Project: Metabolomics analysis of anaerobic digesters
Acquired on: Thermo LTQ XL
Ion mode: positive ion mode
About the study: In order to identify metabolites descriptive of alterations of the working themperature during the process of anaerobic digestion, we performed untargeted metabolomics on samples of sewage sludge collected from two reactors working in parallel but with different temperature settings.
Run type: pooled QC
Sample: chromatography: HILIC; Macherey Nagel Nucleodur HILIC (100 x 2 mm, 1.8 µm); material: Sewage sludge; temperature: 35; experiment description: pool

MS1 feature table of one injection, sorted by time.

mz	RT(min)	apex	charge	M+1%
687.432	9.67	1.5e4	-	-
708.360	9.67	1.4e4	-	-
698.398	9.67	1.3e4	-	-
305.087	9.67	1.2e4	-	-
194.521	9.67	1.0e4	-	-
98.975	9.67	9.8e3	-	-
146.165	9.67	8.9e3	-	-
203.139	9.68	1.3e5	1	15
326.067	9.68	5.0e4	-	-
274.176	9.68	2.3e4	-	-
274.274	9.68	1.3e4	-	-
182.031	9.68	9.5e3	-	-
362.268	9.68	9.2e3	-	-
286.128	9.70	1.1e4	-	-
131.162	9.70	9.5e3	-	-
309.098	9.70	8.6e3	-	-
146.099	9.70	8.0e3	-	-
72.080	9.70	7.7e3	-	-
165.109	9.71	1.9e5	-	-
207.159	9.71	9.8e3	-	-
305.087	9.73	1.3e4	-	-
114.091	9.73	1.3e4	-	-
241.049	9.73	1.2e4	-	-
304.186	9.73	1.1e4	-	-
525.866	9.73	7.7e3	-	-
286.107	9.74	3.5e4	-	-
59.059	9.74	2.0e4	-	-
285.973	9.74	1.0e4	-	-
306.263	9.74	8.5e3	-	-
144.982	9.74	8.3e3	-	-
88.075	9.76	1.2e5	-	-
222.152	9.76	8.8e3	-	-
165.109	9.77	2.4e5	-	-
260.044	9.77	1.9e4	-	-
511.214	9.77	1.5e4	-	-
254.157	9.77	1.4e4	-	-
124.095	9.77	1.3e4	-	-
146.099	9.77	1.0e4	-	-
478.973	9.77	8.1e3	-	-
140.001	9.79	1.3e5	-	-
